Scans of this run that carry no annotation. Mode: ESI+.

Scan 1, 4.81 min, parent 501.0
| Mass | I (%) |
| ---: | ---: |
| 102.1 | 62 |
| 124.1 | 96 |
| 133.1 | 86 |
| 144.1 | 100 |
| 155.1 | 84 |
| 164.4 | 56 |
| 168.1 | 49 |
| 175.1 | 59 |
| 177.1 | 51 |
| 207.8 | 49 |
| 210.1 | 48 |
| 238.1 | 53 |
| 329.2 | 46 |
| 359.9 | 61 |
| 360.1 | 46 |
| 378.8 | 51 |
| 405.2 | 51 |
| 436.9 | 49 |
| 437.9 | 50 |
| 440.3 | 56 |
| 445.3 | 74 |
| 450.9 | 55 |

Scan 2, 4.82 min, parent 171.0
| Mass | I (%) |
| ---: | ---: |
| 89.5 | 29 |
| 91.0 | 10 |
| 98.0 | 16 |
| 115.0 | 19 |
| 116.0 | 25 |
| 116.9 | 100 |
| 118.0 | 17 |
| 118.9 | 11 |
| 125.5 | 24 |
| 134.0 | 40 |
| 134.9 | 45 |
| 135.0 | 5 |
| 136.9 | 16 |
| 138.9 | 27 |
| 140.9 | 13 |
| 153.0 | 21 |
| 164.0 | 21 |

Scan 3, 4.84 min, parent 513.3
| Mass | I (%) |
| ---: | ---: |
| 124.1 | 60 |
| 133.1 | 92 |
| 153.1 | 59 |
| 175.1 | 82 |
| 177.1 | 100 |
| 188.6 | 55 |
| 193.1 | 67 |
| 206.4 | 68 |
| 211.1 | 66 |
| 233.8 | 60 |
| 246.1 | 59 |
| 270.8 | 62 |
| 385.9 | 69 |
| 392.7 | 60 |
| 409.8 | 56 |
| 433.8 | 60 |
| 434.5 | 56 |
| 435.9 | 58 |
| 450.8 | 56 |
| 455.8 | 58 |
| 480.8 | 68 |
| 513.6 | 56 |

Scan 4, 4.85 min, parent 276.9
| Mass | I (%) |
| ---: | ---: |
| 134.9 | 100 |
| 136.9 | 48 |
| 153.0 | 42 |
| 161.0 | 62 |
| 175.9 | 43 |
| 180.9 | 74 |
| 184.9 | 43 |
| 194.9 | 45 |
| 195.1 | 41 |
| 195.9 | 48 |
| 198.9 | 52 |
| 199.0 | 40 |
| 203.9 | 40 |
| 211.0 | 44 |
| 217.0 | 69 |
| 222.4 | 41 |
| 224.4 | 42 |
| 231.9 | 45 |
| 233.4 | 50 |
| 238.4 | 41 |
| 255.1 | 44 |
| 277.2 | 50 |

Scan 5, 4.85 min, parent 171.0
| Mass | I (%) |
| ---: | ---: |
| 89.0 | 66 |
| 89.0 | 23 |
| 107.0 | 45 |
| 112.0 | 33 |
| 116.9 | 100 |
| 117.0 | 29 |
| 117.9 | 23 |
| 118.9 | 34 |
| 122.0 | 31 |
| 124.0 | 36 |
| 128.0 | 31 |
| 134.0 | 42 |
| 134.9 | 55 |
| 135.9 | 22 |
| 136.9 | 30 |
| 138.0 | 38 |
| 143.0 | 44 |
| 153.0 | 32 |
| 153.0 | 28 |
| 155.0 | 35 |
| 164.0 | 34 |
| 167.0 | 34 |

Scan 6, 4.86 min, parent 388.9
| Mass | I (%) |
| ---: | ---: |
| 198.2 | 47 |
| 204.9 | 50 |
| 216.9 | 52 |
| 229.9 | 48 |
| 276.4 | 59 |
| 281.4 | 56 |
| 281.9 | 70 |
| 283.4 | 51 |
| 290.9 | 100 |
| 294.9 | 54 |
| 311.4 | 51 |
| 311.9 | 62 |
| 320.9 | 54 |
| 330.1 | 49 |
| 334.9 | 49 |
| 337.9 | 63 |
| 349.9 | 52 |
| 350.9 | 61 |
| 354.9 | 48 |
| 357.9 | 64 |
| 358.9 | 54 |
| 361.8 | 53 |

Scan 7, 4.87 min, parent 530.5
| Mass | I (%) |
| ---: | ---: |
| 102.1 | 33 |
| 133.1 | 100 |
| 144.1 | 62 |
| 147.1 | 32 |
| 160.7 | 34 |
| 166.1 | 49 |
| 172.6 | 37 |
| 178.1 | 42 |
| 188.1 | 57 |
| 191.8 | 32 |
| 205.3 | 36 |
| 225.1 | 36 |
| 255.1 | 33 |
| 328.2 | 33 |
| 376.2 | 37 |
| 388.8 | 33 |
| 419.1 | 33 |
| 419.8 | 38 |
| 447.8 | 34 |
| 454.3 | 33 |
| 475.0 | 32 |
| 499.3 | 53 |

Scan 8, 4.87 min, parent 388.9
| Mass | I (%) |
| ---: | ---: |
| 149.0 | 78 |
| 150.9 | 47 |
| 154.0 | 58 |
| 238.9 | 53 |
| 246.9 | 55 |
| 252.4 | 53 |
| 254.9 | 59 |
| 259.9 | 47 |
| 260.9 | 47 |
| 269.9 | 47 |
| 274.9 | 97 |
| 282.9 | 53 |
| 288.8 | 47 |
| 290.9 | 100 |
| 292.9 | 48 |
| 293.5 | 60 |
| 301.4 | 52 |
| 322.4 | 54 |
| 325.5 | 56 |
| 327.9 | 66 |
| 330.9 | 54 |
| 351.4 | 53 |

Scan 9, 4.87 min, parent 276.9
| Mass | I (%) |
| ---: | ---: |
| 134.9 | 59 |
| 161.0 | 37 |
| 180.9 | 100 |
| 183.9 | 39 |
| 186.9 | 48 |
| 196.4 | 36 |
| 198.9 | 42 |
| 201.0 | 52 |
| 208.9 | 43 |
| 213.4 | 38 |
| 213.9 | 48 |
| 214.4 | 41 |
| 217.0 | 38 |
| 217.0 | 38 |
| 219.1 | 44 |
| 231.9 | 48 |
| 236.9 | 36 |
| 237.1 | 39 |
| 240.0 | 41 |
| 247.0 | 44 |
| 253.9 | 39 |
| 260.9 | 41 |

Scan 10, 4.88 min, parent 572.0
| Mass | I (%) |
| ---: | ---: |
| 102.1 | 72 |
| 102.6 | 39 |
| 125.1 | 38 |
| 155.1 | 40 |
| 160.4 | 39 |
| 175.1 | 40 |
| 177.1 | 100 |
| 177.6 | 43 |
| 181.1 | 40 |
| 188.1 | 62 |
| 189.8 | 35 |
| 203.1 | 42 |
| 205.6 | 40 |
| 221.1 | 39 |
| 231.1 | 39 |
| 232.6 | 37 |
| 293.4 | 40 |
| 309.4 | 34 |
| 318.0 | 34 |
| 361.2 | 36 |
| 437.3 | 36 |
| 481.3 | 34 |

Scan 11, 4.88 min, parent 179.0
| Mass | I (%) |
| ---: | ---: |
| 101.9 | 48 |
| 104.0 | 53 |
| 107.9 | 51 |
| 116.9 | 46 |
| 122.9 | 55 |
| 127.0 | 60 |
| 134.1 | 100 |
| 134.9 | 25 |
| 135.0 | 65 |
| 135.9 | 38 |
| 138.0 | 47 |
| 152.9 | 42 |
| 154.5 | 57 |
| 171.0 | 61 |
| 174.9 | 14 |
| 175.0 | 41 |

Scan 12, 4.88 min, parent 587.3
| Mass | I (%) |
| ---: | ---: |
| 102.1 | 100 |
| 111.1 | 32 |
| 124.6 | 31 |
| 133.1 | 30 |
| 133.1 | 34 |
| 144.1 | 47 |
| 155.1 | 51 |
| 166.1 | 48 |
| 183.8 | 29 |
| 205.1 | 30 |
| 207.8 | 29 |
| 221.1 | 33 |
| 221.1 | 29 |
| 226.9 | 29 |
| 235.8 | 32 |
| 248.5 | 35 |
| 266.6 | 30 |
| 273.1 | 30 |
| 275.8 | 30 |
| 394.2 | 32 |
| 454.6 | 31 |
| 521.9 | 33 |

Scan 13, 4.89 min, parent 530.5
| Mass | I (%) |
| ---: | ---: |
| 133.1 | 100 |
| 177.1 | 50 |
| 204.4 | 63 |
| 233.8 | 53 |
| 235.8 | 61 |
| 290.9 | 66 |
| 329.9 | 44 |
| 370.9 | 55 |
| 377.5 | 45 |
| 394.8 | 43 |
| 404.8 | 48 |
| 415.5 | 58 |
| 422.7 | 50 |
| 428.2 | 61 |
| 441.2 | 46 |
| 451.5 | 45 |
| 456.8 | 47 |
| 458.9 | 54 |
| 460.5 | 45 |
| 469.9 | 56 |
| 510.0 | 43 |
| 512.8 | 48 |

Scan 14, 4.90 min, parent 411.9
| Mass | I (%) |
| ---: | ---: |
| 144.1 | 40 |
| 156.1 | 35 |
| 256.9 | 35 |
| 292.4 | 37 |
| 294.9 | 38 |
| 310.9 | 36 |
| 314.9 | 36 |
| 316.9 | 100 |
| 323.2 | 42 |
| 328.9 | 58 |
| 330.9 | 40 |
| 334.1 | 38 |
| 334.9 | 56 |
| 336.9 | 51 |
| 336.9 | 35 |
| 352.9 | 52 |
| 353.9 | 36 |
| 356.9 | 38 |
| 368.9 | 60 |
| 369.9 | 40 |
| 370.9 | 75 |
| 400.7 | 42 |

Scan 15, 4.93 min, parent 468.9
| Mass | I (%) |
| ---: | ---: |
| 133.1 | 57 |
| 144.1 | 63 |
| 197.1 | 71 |
| 207.0 | 53 |
| 227.1 | 61 |
| 269.9 | 56 |
| 295.4 | 58 |
| 312.8 | 52 |
| 318.9 | 58 |
| 320.9 | 48 |
| 326.9 | 51 |
| 334.9 | 67 |
| 337.1 | 51 |
| 338.9 | 62 |
| 352.9 | 58 |
| 361.9 | 70 |
| 370.9 | 100 |
| 388.9 | 71 |
| 394.8 | 64 |
| 404.9 | 50 |
| 419.2 | 48 |
| 453.8 | 57 |

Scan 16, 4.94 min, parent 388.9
| Mass | I (%) |
| ---: | ---: |
| 102.1 | 42 |
| 113.1 | 39 |
| 133.6 | 38 |
| 191.0 | 44 |
| 206.9 | 53 |
| 237.1 | 38 |
| 264.9 | 38 |
| 281.9 | 41 |
| 284.9 | 39 |
| 286.9 | 40 |
| 290.9 | 40 |
| 292.9 | 39 |
| 292.9 | 79 |
| 293.9 | 53 |
| 297.9 | 43 |
| 300.1 | 46 |
| 319.9 | 45 |
| 334.9 | 60 |
| 341.9 | 42 |
| 350.9 | 100 |
| 368.9 | 42 |
| 370.9 | 64 |

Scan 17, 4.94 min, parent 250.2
| Mass | I (%) |
| ---: | ---: |
| 135.9 | 38 |
| 140.9 | 66 |
| 146.9 | 94 |
| 147.0 | 38 |
| 155.9 | 42 |
| 162.9 | 41 |
| 165.4 | 52 |
| 182.9 | 100 |
| 186.9 | 44 |
| 189.9 | 58 |
| 191.9 | 51 |
| 198.9 | 61 |
| 199.9 | 42 |
| 200.9 | 92 |
| 201.9 | 59 |
| 212.9 | 40 |
| 213.1 | 37 |
| 221.9 | 48 |
| 224.9 | 52 |
| 231.6 | 43 |
| 234.9 | 40 |
| 238.9 | 40 |

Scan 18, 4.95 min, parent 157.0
| Mass | I (%) |
| ---: | ---: |
| 98.0 | 24 |
| 99.0 | 21 |
| 107.0 | 36 |
| 107.5 | 37 |
| 116.0 | 100 |
| 116.5 | 26 |
| 117.0 | 21 |
| 118.0 | 23 |
| 121.0 | 15 |
| 123.0 | 17 |
| 125.0 | 43 |
| 125.5 | 21 |
| 126.0 | 21 |
| 134.0 | 57 |
| 134.5 | 20 |
| 134.9 | 16 |
| 135.0 | 22 |
| 143.0 | 44 |
| 145.5 | 16 |
| 153.0 | 16 |
| 157.0 | 18 |
| 157.0 | 16 |

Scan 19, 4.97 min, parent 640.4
| Mass | I (%) |
| ---: | ---: |
| 127.0 | 9 |
| 128.0 | 8 |
| 133.1 | 9 |
| 136.0 | 7 |
| 144.1 | 7 |
| 145.1 | 8 |
| 163.1 | 13 |
| 166.6 | 7 |
| 204.4 | 7 |
| 239.1 | 9 |
| 316.3 | 100 |
| 317.3 | 32 |
| 318.3 | 7 |
| 392.9 | 7 |
| 395.2 | 8 |
| 402.3 | 7 |
| 426.8 | 9 |
| 457.8 | 8 |
| 478.3 | 8 |
| 550.8 | 7 |
| 603.1 | 7 |
| 640.4 | 51 |

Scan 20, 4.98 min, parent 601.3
| Mass | I (%) |
| ---: | ---: |
| 124.1 | 59 |
| 133.6 | 65 |
| 143.1 | 74 |
| 175.1 | 75 |
| 180.1 | 41 |
| 206.1 | 100 |
| 221.1 | 51 |
| 254.1 | 47 |
| 263.7 | 49 |
| 372.2 | 43 |
| 386.2 | 42 |
| 393.2 | 53 |
| 441.9 | 46 |
| 456.8 | 48 |
| 464.3 | 50 |
| 473.1 | 46 |
| 480.1 | 45 |
| 525.3 | 60 |
| 535.2 | 43 |
| 540.3 | 56 |
| 556.8 | 57 |
| 566.8 | 47 |

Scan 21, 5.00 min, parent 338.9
| Mass | I (%) |
| ---: | ---: |
| 172.0 | 63 |
| 203.1 | 50 |
| 233.0 | 59 |
| 243.1 | 55 |
| 251.9 | 48 |
| 253.7 | 46 |
| 254.0 | 59 |
| 258.9 | 50 |
| 261.9 | 46 |
| 271.4 | 51 |
| 272.9 | 46 |
| 273.4 | 48 |
| 277.4 | 48 |
| 277.9 | 48 |
| 278.9 | 75 |
| 288.1 | 64 |
| 290.9 | 61 |
| 293.4 | 54 |
| 294.9 | 55 |
| 295.9 | 50 |
| 296.9 | 100 |
| 337.3 | 49 |

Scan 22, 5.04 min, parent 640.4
| Mass | I (%) |
| ---: | ---: |
| 97.0 | 19 |
| 102.6 | 18 |
| 144.1 | 18 |
| 145.1 | 17 |
| 155.1 | 23 |
| 164.1 | 15 |
| 240.0 | 20 |
| 303.2 | 15 |
| 316.3 | 100 |
| 317.3 | 17 |
| 359.3 | 34 |
| 370.9 | 15 |
| 388.2 | 15 |
| 410.3 | 19 |
| 462.7 | 17 |
| 466.2 | 20 |
| 488.8 | 15 |
| 523.3 | 17 |
| 543.7 | 17 |
| 548.8 | 17 |
| 596.2 | 15 |
| 640.4 | 51 |

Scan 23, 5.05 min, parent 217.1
| Mass | I (%) |
| ---: | ---: |
| 118.0 | 46 |
| 129.0 | 43 |
| 136.9 | 45 |
| 137.1 | 50 |
| 138.9 | 46 |
| 158.4 | 41 |
| 164.9 | 48 |
| 168.5 | 46 |
| 170.4 | 49 |
| 172.1 | 48 |
| 176.5 | 55 |
| 177.0 | 43 |
| 179.0 | 42 |
| 183.1 | 44 |
| 183.4 | 43 |
| 187.1 | 45 |
| 191.9 | 97 |
| 200.9 | 100 |
| 201.5 | 52 |
| 202.4 | 42 |
| 210.0 | 44 |
| 217.1 | 43 |

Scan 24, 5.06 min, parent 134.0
| Mass | I (%) |
| ---: | ---: |
| 87.9 | 55 |
| 98.0 | 58 |
| 106.1 | 48 |
| 107.1 | 88 |
| 116.0 | 43 |
| 116.9 | 100 |
| 120.9 | 49 |
| 120.9 | 46 |
| 121.1 | 26 |
| 121.4 | 19 |
| 125.0 | 68 |
| 129.0 | 44 |
| 133.9 | 32 |
| 134.0 | 93 |
| 134.0 | 24 |
| 134.1 | 79 |
| 134.2 | 17 |

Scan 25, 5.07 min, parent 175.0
| Mass | I (%) |
| ---: | ---: |
| 89.0 | 42 |
| 90.9 | 100 |
| 91.0 | 60 |
| 108.0 | 61 |
| 116.9 | 59 |
| 118.0 | 55 |
| 121.0 | 56 |
| 123.0 | 59 |
| 123.0 | 46 |
| 134.5 | 49 |
| 137.0 | 50 |
| 139.0 | 97 |
| 141.0 | 42 |
| 153.0 | 100 |
| 154.0 | 54 |
| 155.0 | 71 |
| 157.0 | 73 |
| 159.0 | 45 |
| 165.1 | 40 |
| 168.1 | 45 |
| 173.0 | 49 |
| 175.0 | 69 |

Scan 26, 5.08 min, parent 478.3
| Mass | I (%) |
| ---: | ---: |
| 101.0 | 8 |
| 102.6 | 9 |
| 127.0 | 12 |
| 143.1 | 7 |
| 189.0 | 7 |
| 212.2 | 7 |
| 231.1 | 9 |
| 280.3 | 12 |
| 298.3 | 14 |
| 299.3 | 9 |
| 302.9 | 9 |
| 316.3 | 100 |
| 316.3 | 13 |
| 317.3 | 32 |
| 330.8 | 8 |
| 331.0 | 9 |
| 336.7 | 8 |
| 354.8 | 7 |
| 358.3 | 8 |
| 363.9 | 8 |
| 448.3 | 7 |
| 478.3 | 19 |

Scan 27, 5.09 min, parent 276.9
| Mass | I (%) |
| ---: | ---: |
| 100.0 | 50 |
| 111.0 | 36 |
| 134.9 | 70 |
| 152.9 | 72 |
| 180.9 | 55 |
| 183.9 | 37 |
| 191.0 | 31 |
| 193.9 | 37 |
| 195.9 | 34 |
| 199.0 | 64 |
| 207.1 | 35 |
| 216.4 | 46 |
| 216.9 | 34 |
| 221.9 | 43 |
| 222.9 | 39 |
| 232.9 | 100 |
| 235.0 | 42 |
| 236.9 | 34 |
| 238.6 | 41 |
| 263.9 | 35 |
| 274.3 | 33 |
| 275.3 | 70 |

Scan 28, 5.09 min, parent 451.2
| Mass | I (%) |
| ---: | ---: |
| 117.0 | 41 |
| 180.0 | 40 |
| 237.1 | 45 |
| 275.1 | 42 |
| 275.9 | 40 |
| 276.9 | 39 |
| 298.9 | 51 |
| 311.3 | 39 |
| 318.9 | 53 |
| 319.5 | 47 |
| 321.2 | 39 |
| 331.1 | 42 |
| 336.9 | 40 |
| 337.0 | 39 |
| 346.9 | 43 |
| 352.9 | 42 |
| 359.3 | 100 |
| 370.9 | 48 |
| 390.9 | 37 |
| 391.8 | 39 |
| 405.9 | 37 |
| 449.3 | 37 |

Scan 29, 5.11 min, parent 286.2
| Mass | I (%) |
| ---: | ---: |
| 107.1 | 35 |
| 120.1 | 100 |
| 135.1 | 47 |
| 159.0 | 35 |
| 164.9 | 36 |
| 170.9 | 39 |
| 188.9 | 35 |
| 191.1 | 67 |
| 200.1 | 39 |
| 202.1 | 35 |
| 212.9 | 53 |
| 214.1 | 43 |
| 214.3 | 36 |
| 215.1 | 36 |
| 215.9 | 40 |
| 221.9 | 39 |
| 223.9 | 44 |
| 225.4 | 43 |
| 230.1 | 65 |
| 230.9 | 35 |
| 244.9 | 37 |
| 261.9 | 36 |

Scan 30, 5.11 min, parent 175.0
| Mass | I (%) |
| ---: | ---: |
| 98.0 | 51 |
| 105.0 | 51 |
| 111.0 | 49 |
| 114.5 | 55 |
| 115.0 | 53 |
| 117.1 | 36 |
| 121.0 | 38 |
| 121.9 | 46 |
| 123.0 | 36 |
| 134.0 | 38 |
| 134.5 | 42 |
| 134.9 | 88 |
| 138.0 | 48 |
| 138.9 | 81 |
| 141.0 | 100 |
| 143.0 | 42 |
| 151.0 | 44 |
| 157.0 | 91 |
| 157.1 | 55 |
| 159.0 | 48 |
| 160.9 | 43 |
| 175.0 | 42 |

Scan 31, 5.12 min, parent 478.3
| Mass | I (%) |
| ---: | ---: |
| 144.1 | 48 |
| 160.0 | 45 |
| 240.5 | 35 |
| 279.0 | 45 |
| 290.9 | 33 |
| 302.9 | 35 |
| 316.3 | 100 |
| 317.3 | 42 |
| 319.3 | 39 |
| 325.5 | 40 |
| 348.9 | 53 |
| 349.8 | 41 |
| 358.9 | 49 |
| 381.8 | 49 |
| 384.9 | 35 |
| 395.2 | 33 |
| 396.9 | 33 |
| 400.2 | 41 |
| 407.8 | 56 |
| 435.8 | 44 |
| 436.9 | 35 |
| 447.3 | 42 |

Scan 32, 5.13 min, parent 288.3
| Mass | I (%) |
| ---: | ---: |
| 98.0 | 18 |
| 102.1 | 18 |
| 106.1 | 46 |
| 120.1 | 19 |
| 178.9 | 19 |
| 183.4 | 22 |
| 184.9 | 21 |
| 187.1 | 22 |
| 192.9 | 22 |
| 214.3 | 19 |
| 215.3 | 29 |
| 223.9 | 19 |
| 234.9 | 26 |
| 239.9 | 25 |
| 240.9 | 25 |
| 242.4 | 21 |
| 246.9 | 19 |
| 253.4 | 18 |
| 265.0 | 22 |
| 269.3 | 23 |
| 281.4 | 19 |
| 288.3 | 100 |

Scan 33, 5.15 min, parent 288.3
| Mass | I (%) |
| ---: | ---: |
| 106.1 | 72 |
| 120.1 | 40 |
| 137.6 | 44 |
| 144.9 | 36 |
| 186.4 | 49 |
| 186.9 | 47 |
| 204.2 | 34 |
| 214.9 | 41 |
| 217.9 | 40 |
| 218.9 | 34 |
| 219.9 | 46 |
| 222.9 | 37 |
| 223.9 | 38 |
| 229.6 | 57 |
| 233.9 | 42 |
| 238.4 | 41 |
| 248.0 | 34 |
| 254.2 | 38 |
| 261.9 | 44 |
| 262.9 | 34 |
| 284.9 | 42 |
| 288.3 | 100 |

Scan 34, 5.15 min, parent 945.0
| Mass | I (%) |
| ---: | ---: |
| 144.1 | 94 |
| 169.1 | 75 |
| 226.2 | 56 |
| 355.2 | 44 |
| 547.3 | 78 |
| 620.8 | 62 |
| 679.7 | 76 |
| 692.4 | 58 |
| 710.7 | 65 |
| 714.8 | 43 |
| 747.7 | 42 |
| 755.8 | 46 |
| 773.1 | 58 |
| 780.7 | 44 |
| 784.7 | 51 |
| 812.6 | 46 |
| 816.8 | 42 |
| 817.5 | 47 |
| 818.6 | 66 |
| 871.4 | 39 |
| 945.0 | 100 |
| 945.1 | 49 |

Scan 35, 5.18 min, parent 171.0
| Mass | I (%) |
| ---: | ---: |
| 98.0 | 36 |
| 109.0 | 32 |
| 111.0 | 36 |
| 116.0 | 47 |
| 116.9 | 100 |
| 118.7 | 28 |
| 118.8 | 21 |
| 118.9 | 33 |
| 119.0 | 23 |
| 123.0 | 13 |
| 132.0 | 36 |
| 134.9 | 36 |
| 149.0 | 37 |
| 153.0 | 33 |
| 154.0 | 44 |
| 155.0 | 37 |
| 160.0 | 40 |

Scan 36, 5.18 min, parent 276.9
| Mass | I (%) |
| ---: | ---: |
| 100.0 | 100 |
| 119.0 | 49 |
| 120.0 | 51 |
| 134.9 | 55 |
| 140.0 | 50 |
| 142.9 | 52 |
| 153.0 | 58 |
| 171.0 | 48 |
| 177.9 | 58 |
| 185.9 | 53 |
| 193.0 | 48 |
| 195.4 | 57 |
| 198.9 | 75 |
| 199.4 | 60 |
| 213.4 | 51 |
| 216.9 | 85 |
| 221.9 | 56 |
| 230.9 | 50 |
| 231.9 | 53 |
| 235.0 | 69 |
| 252.9 | 59 |
| 272.0 | 52 |

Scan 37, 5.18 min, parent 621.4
| Mass | I (%) |
| ---: | ---: |
| 120.4 | 38 |
| 145.7 | 54 |
| 166.1 | 41 |
| 177.1 | 44 |
| 251.2 | 36 |
| 327.3 | 44 |
| 339.3 | 46 |
| 404.9 | 64 |
| 414.0 | 36 |
| 424.5 | 37 |
| 433.1 | 36 |
| 460.8 | 37 |
| 484.8 | 49 |
| 489.1 | 42 |
| 499.8 | 36 |
| 517.4 | 45 |
| 522.8 | 41 |
| 534.0 | 50 |
| 540.0 | 47 |
| 558.0 | 36 |
| 578.8 | 38 |
| 621.4 | 100 |

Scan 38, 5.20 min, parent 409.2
| Mass | I (%) |
| ---: | ---: |
| 120.1 | 27 |
| 212.1 | 31 |
| 238.4 | 39 |
| 267.9 | 32 |
| 276.2 | 36 |
| 280.2 | 26 |
| 282.8 | 29 |
| 303.8 | 32 |
| 312.9 | 41 |
| 316.9 | 35 |
| 333.1 | 31 |
| 334.9 | 46 |
| 337.4 | 27 |
| 346.9 | 33 |
| 352.4 | 27 |
| 352.9 | 32 |
| 364.5 | 35 |
| 368.9 | 49 |
| 370.9 | 41 |
| 388.8 | 27 |
| 403.9 | 27 |
| 409.2 | 100 |

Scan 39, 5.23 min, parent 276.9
| Mass | I (%) |
| ---: | ---: |
| 134.9 | 78 |
| 136.6 | 50 |
| 136.9 | 44 |
| 153.0 | 77 |
| 161.0 | 45 |
| 181.0 | 49 |
| 183.9 | 46 |
| 186.9 | 60 |
| 195.9 | 50 |
| 198.9 | 49 |
| 199.0 | 100 |
| 203.4 | 47 |
| 210.9 | 49 |
| 216.9 | 44 |
| 217.9 | 54 |
| 219.1 | 48 |
| 230.5 | 48 |
| 230.9 | 82 |
| 234.1 | 52 |
| 234.9 | 57 |
| 249.4 | 46 |
| 260.0 | 48 |

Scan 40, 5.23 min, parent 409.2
| Mass | I (%) |
| ---: | ---: |
| 135.0 | 16 |
| 172.0 | 100 |
| 173.0 | 15 |
| 190.1 | 58 |
| 191.1 | 16 |
| 209.1 | 17 |
| 232.6 | 15 |
| 243.9 | 17 |
| 271.5 | 24 |
| 293.9 | 16 |
| 299.9 | 19 |
| 309.9 | 16 |
| 312.9 | 15 |
| 314.9 | 34 |
| 335.1 | 47 |
| 340.9 | 15 |
| 350.9 | 23 |
| 351.0 | 17 |
| 352.9 | 28 |
| 368.9 | 31 |
| 370.9 | 16 |
| 374.9 | 15 |

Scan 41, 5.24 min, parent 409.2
| Mass | I (%) |
| ---: | ---: |
| 164.1 | 16 |
| 171.1 | 9 |
| 172.0 | 100 |
| 173.0 | 12 |
| 174.0 | 8 |
| 190.1 | 58 |
| 191.1 | 8 |
| 194.1 | 10 |
| 233.1 | 9 |
| 243.1 | 8 |
| 269.9 | 9 |
| 289.6 | 10 |
| 290.9 | 9 |
| 298.9 | 10 |
| 300.9 | 9 |
| 330.9 | 10 |
| 334.9 | 12 |
| 335.1 | 16 |
| 336.1 | 8 |
| 352.9 | 11 |
| 400.1 | 8 |
| 409.2 | 12 |

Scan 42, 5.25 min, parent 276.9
| Mass | I (%) |
| ---: | ---: |
| 134.9 | 100 |
| 135.9 | 29 |
| 152.9 | 46 |
| 153.9 | 28 |
| 181.0 | 62 |
| 184.4 | 28 |
| 194.6 | 29 |
| 198.9 | 37 |
| 199.0 | 29 |
| 201.0 | 37 |
| 212.9 | 45 |
| 214.9 | 29 |
| 217.9 | 30 |
| 230.9 | 28 |
| 234.9 | 59 |
| 238.9 | 35 |
| 249.0 | 31 |
| 252.9 | 28 |
| 259.9 | 29 |
| 260.0 | 44 |
| 260.2 | 33 |
| 277.2 | 29 |

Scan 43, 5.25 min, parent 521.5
| Mass | I (%) |
| ---: | ---: |
| 133.1 | 100 |
| 135.0 | 44 |
| 210.1 | 58 |
| 301.9 | 35 |
| 339.5 | 35 |
| 392.2 | 33 |
| 405.3 | 34 |
| 424.5 | 37 |
| 427.3 | 31 |
| 438.9 | 32 |
| 452.0 | 31 |
| 462.5 | 38 |
| 464.0 | 42 |
| 474.8 | 32 |
| 474.9 | 30 |
| 478.8 | 35 |
| 498.5 | 92 |
| 503.9 | 32 |
| 507.5 | 42 |
| 508.0 | 36 |
| 515.0 | 34 |
| 521.3 | 43 |

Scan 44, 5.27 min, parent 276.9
| Mass | I (%) |
| ---: | ---: |
| 116.9 | 54 |
| 153.0 | 52 |
| 162.9 | 78 |
| 171.0 | 53 |
| 180.9 | 79 |
| 183.9 | 53 |
| 189.0 | 61 |
| 194.9 | 80 |
| 194.9 | 90 |
| 197.0 | 54 |
| 198.9 | 56 |
| 210.0 | 55 |
| 211.0 | 55 |
| 212.9 | 55 |
| 213.9 | 51 |
| 216.9 | 65 |
| 218.9 | 65 |
| 231.4 | 67 |
| 235.0 | 100 |
| 243.9 | 59 |
| 261.0 | 60 |
| 265.5 | 52 |

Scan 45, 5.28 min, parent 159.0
| Mass | I (%) |
| ---: | ---: |
| 99.0 | 59 |
| 107.0 | 61 |
| 113.0 | 37 |
| 116.9 | 77 |
| 118.7 | 40 |
| 120.9 | 33 |
| 121.9 | 82 |
| 122.9 | 48 |
| 124.0 | 45 |
| 125.0 | 69 |
| 127.5 | 62 |
| 132.9 | 40 |
| 134.1 | 18 |
| 134.5 | 17 |
| 134.9 | 38 |
| 137.0 | 48 |
| 139.0 | 35 |
| 141.0 | 37 |
| 145.0 | 52 |
| 146.1 | 86 |
| 153.0 | 38 |
| 157.0 | 100 |

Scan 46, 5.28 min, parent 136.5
| Mass | I (%) |
| ---: | ---: |
| 89.0 | 39 |
| 95.1 | 44 |
| 105.0 | 32 |
| 106.1 | 40 |
| 107.0 | 32 |
| 116.0 | 76 |
| 116.9 | 94 |
| 117.9 | 34 |
| 119.1 | 34 |
| 121.1 | 30 |
| 122.1 | 29 |
| 125.0 | 40 |
| 134.0 | 37 |
| 134.1 | 42 |
| 134.5 | 39 |
| 134.9 | 38 |
| 134.9 | 39 |
| 134.9 | 61 |
| 135.0 | 77 |
| 136.1 | 100 |
| 136.3 | 24 |
| 136.6 | 37 |

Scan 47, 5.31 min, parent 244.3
| Mass | I (%) |
| ---: | ---: |
| 98.0 | 64 |
| 102.0 | 100 |
| 117.0 | 81 |
| 117.1 | 67 |
| 118.9 | 78 |
| 120.1 | 63 |
| 121.0 | 72 |
| 144.0 | 61 |
| 152.9 | 80 |
| 169.0 | 67 |
| 184.0 | 55 |
| 186.9 | 80 |
| 191.9 | 84 |
| 194.9 | 64 |
| 197.0 | 63 |
| 201.9 | 59 |
| 209.4 | 60 |
| 221.9 | 76 |
| 222.4 | 82 |
| 230.9 | 81 |
| 239.9 | 57 |
| 240.4 | 61 |

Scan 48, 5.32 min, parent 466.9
| Mass | I (%) |
| ---: | ---: |
| 125.0 | 24 |
| 176.1 | 21 |
| 184.1 | 100 |
| 185.1 | 25 |
| 189.0 | 35 |
| 238.9 | 23 |
| 264.3 | 26 |
| 274.9 | 20 |
| 277.1 | 25 |
| 307.4 | 25 |
| 327.3 | 22 |
| 331.9 | 29 |
| 339.4 | 23 |
| 344.4 | 23 |
| 350.9 | 27 |
| 370.9 | 23 |
| 374.2 | 23 |
| 387.9 | 21 |
| 391.8 | 22 |
| 402.9 | 25 |
| 411.5 | 29 |
| 432.3 | 25 |

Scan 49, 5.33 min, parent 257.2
| Mass | I (%) |
| ---: | ---: |
| 119.1 | 45 |
| 121.1 | 51 |
| 140.9 | 89 |
| 162.0 | 43 |
| 167.0 | 42 |
| 175.2 | 60 |
| 176.9 | 41 |
| 180.9 | 43 |
| 185.9 | 43 |
| 197.4 | 42 |
| 198.9 | 37 |
| 200.9 | 60 |
| 201.9 | 39 |
| 212.9 | 50 |
| 216.9 | 63 |
| 217.9 | 39 |
| 218.9 | 67 |
| 230.9 | 42 |
| 232.0 | 39 |
| 232.9 | 42 |
| 236.9 | 100 |
| 253.0 | 70 |

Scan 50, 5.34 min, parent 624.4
| Mass | I (%) |
| ---: | ---: |
| 102.1 | 19 |
| 111.1 | 19 |
| 127.0 | 21 |
| 153.1 | 17 |
| 153.8 | 20 |
| 177.1 | 20 |
| 264.3 | 50 |
| 277.3 | 15 |
| 282.3 | 100 |
| 283.3 | 51 |
| 300.3 | 15 |
| 360.2 | 16 |
| 444.3 | 18 |
| 462.3 | 30 |
| 466.3 | 16 |
| 469.3 | 16 |
| 525.8 | 18 |
| 540.0 | 27 |
| 594.8 | 16 |
| 622.0 | 93 |
| 622.9 | 22 |
| 624.0 | 16 |

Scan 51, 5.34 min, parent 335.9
| Mass | I (%) |
| ---: | ---: |
| 102.0 | 71 |
| 209.9 | 63 |
| 230.9 | 43 |
| 237.9 | 46 |
| 259.4 | 48 |
| 260.9 | 61 |
| 267.9 | 44 |
| 267.9 | 44 |
| 271.9 | 47 |
| 276.9 | 50 |
| 278.9 | 76 |
| 286.9 | 44 |
| 292.9 | 46 |
| 294.9 | 100 |
| 296.9 | 46 |
| 310.9 | 73 |
| 311.9 | 56 |
| 312.9 | 87 |
| 314.9 | 78 |
| 319.9 | 55 |
| 330.9 | 93 |
| 332.9 | 43 |

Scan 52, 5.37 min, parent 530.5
| Mass | I (%) |
| ---: | ---: |
| 112.1 | 51 |
| 134.1 | 50 |
| 144.1 | 65 |
| 146.1 | 60 |
| 240.1 | 66 |
| 261.2 | 48 |
| 309.9 | 45 |
| 310.3 | 45 |
| 320.4 | 56 |
| 331.1 | 49 |
| 353.2 | 43 |
| 404.5 | 61 |
| 405.2 | 50 |
| 411.8 | 43 |
| 425.0 | 66 |
| 442.5 | 54 |
| 443.5 | 44 |
| 446.3 | 66 |
| 471.8 | 50 |
| 489.8 | 59 |
| 498.5 | 100 |
| 530.4 | 46 |

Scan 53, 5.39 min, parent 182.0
| Mass | I (%) |
| ---: | ---: |
| 98.0 | 48 |
| 98.0 | 42 |
| 116.9 | 42 |
| 120.9 | 35 |
| 123.0 | 93 |
| 125.0 | 42 |
| 132.0 | 60 |
| 134.0 | 100 |
| 134.1 | 40 |
| 136.0 | 48 |
| 136.9 | 35 |
| 139.0 | 36 |
| 143.0 | 48 |
| 143.0 | 49 |
| 143.5 | 46 |
| 151.0 | 32 |
| 153.0 | 46 |
| 155.0 | 46 |
| 157.0 | 32 |
| 171.0 | 43 |
| 171.0 | 36 |
| 177.0 | 33 |

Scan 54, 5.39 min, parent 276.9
| Mass | I (%) |
| ---: | ---: |
| 100.0 | 59 |
| 116.9 | 75 |
| 134.9 | 94 |
| 153.0 | 100 |
| 161.0 | 53 |
| 171.0 | 54 |
| 174.9 | 51 |
| 176.9 | 62 |
| 185.9 | 53 |
| 192.9 | 61 |
| 200.9 | 60 |
| 212.9 | 76 |
| 212.9 | 54 |
| 220.4 | 49 |
| 221.9 | 63 |
| 230.5 | 55 |
| 231.9 | 50 |
| 232.9 | 47 |
| 236.9 | 67 |
| 237.4 | 63 |
| 248.9 | 80 |
| 257.1 | 49 |

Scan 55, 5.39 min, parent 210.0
| Mass | I (%) |
| ---: | ---: |
| 89.0 | 50 |
| 98.0 | 61 |
| 102.0 | 48 |
| 121.0 | 85 |
| 122.9 | 90 |
| 127.0 | 57 |
| 134.0 | 100 |
| 135.0 | 44 |
| 137.0 | 52 |
| 139.0 | 55 |
| 141.0 | 41 |
| 155.0 | 52 |
| 156.0 | 41 |
| 159.0 | 40 |
| 163.0 | 44 |
| 165.5 | 51 |
| 175.0 | 94 |
| 178.9 | 48 |
| 194.9 | 52 |
| 198.9 | 46 |
| 199.9 | 46 |
| 204.9 | 43 |

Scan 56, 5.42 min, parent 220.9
| Mass | I (%) |
| ---: | ---: |
| 109.4 | 45 |
| 116.9 | 80 |
| 118.9 | 36 |
| 121.0 | 90 |
| 125.9 | 36 |
| 126.9 | 47 |
| 132.9 | 41 |
| 134.9 | 59 |
| 141.0 | 37 |
| 150.9 | 39 |
| 151.0 | 35 |
| 152.9 | 46 |
| 162.0 | 39 |
| 168.9 | 36 |
| 171.0 | 36 |
| 177.0 | 100 |
| 180.9 | 46 |
| 185.0 | 33 |
| 189.0 | 36 |
| 194.9 | 46 |
| 199.0 | 44 |
| 217.0 | 38 |

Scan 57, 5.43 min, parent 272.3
| Mass | I (%) |
| ---: | ---: |
| 98.0 | 27 |
| 104.1 | 17 |
| 107.0 | 17 |
| 114.9 | 19 |
| 132.9 | 19 |
| 158.9 | 19 |
| 186.9 | 24 |
| 192.4 | 22 |
| 194.9 | 17 |
| 213.2 | 22 |
| 213.9 | 18 |
| 214.3 | 77 |
| 215.3 | 37 |
| 217.9 | 18 |
| 228.1 | 20 |
| 230.9 | 17 |
| 233.9 | 17 |
| 236.9 | 21 |
| 252.9 | 17 |
| 260.9 | 20 |
| 269.9 | 20 |
| 272.3 | 100 |

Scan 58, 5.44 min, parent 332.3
| Mass | I (%) |
| ---: | ---: |
| 149.1 | 28 |
| 153.0 | 32 |
| 164.0 | 32 |
| 201.9 | 30 |
| 217.9 | 33 |
| 219.9 | 32 |
| 236.9 | 30 |
| 245.1 | 27 |
| 249.6 | 32 |
| 253.9 | 36 |
| 260.9 | 30 |
| 269.9 | 30 |
| 270.3 | 100 |
| 270.9 | 29 |
| 271.1 | 29 |
| 271.3 | 44 |
| 274.9 | 30 |
| 290.9 | 56 |
| 291.9 | 29 |
| 299.4 | 31 |
| 308.9 | 30 |
| 332.3 | 71 |

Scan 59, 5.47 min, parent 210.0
| Mass | I (%) |
| ---: | ---: |
| 107.0 | 34 |
| 120.9 | 30 |
| 122.0 | 32 |
| 122.9 | 100 |
| 125.0 | 31 |
| 125.9 | 31 |
| 134.0 | 59 |
| 140.0 | 30 |
| 141.0 | 42 |
| 143.0 | 41 |
| 145.0 | 29 |
| 146.0 | 30 |
| 153.0 | 47 |
| 155.0 | 31 |
| 159.0 | 71 |
| 171.5 | 35 |
| 177.0 | 36 |
| 191.0 | 36 |
| 194.9 | 50 |
| 195.0 | 30 |
| 196.9 | 31 |
| 204.9 | 36 |

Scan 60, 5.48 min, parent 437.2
| Mass | I (%) |
| ---: | ---: |
| 192.1 | 20 |
| 207.1 | 23 |
| 230.9 | 20 |
| 239.2 | 21 |
| 243.4 | 22 |
| 264.5 | 27 |
| 292.5 | 21 |
| 320.9 | 29 |
| 323.4 | 22 |
| 328.9 | 24 |
| 332.9 | 22 |
| 338.8 | 26 |
| 338.9 | 44 |
| 341.9 | 20 |
| 342.1 | 27 |
| 350.9 | 24 |
| 351.9 | 21 |
| 353.1 | 21 |
| 370.9 | 21 |
| 390.4 | 21 |
| 403.9 | 23 |
| 437.2 | 100 |

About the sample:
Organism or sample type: Homo sapiens
MS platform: maXis
Preparation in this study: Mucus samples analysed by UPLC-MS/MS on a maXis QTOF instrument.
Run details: material: sinus mucus
Data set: CF sinusitis samples
Accession: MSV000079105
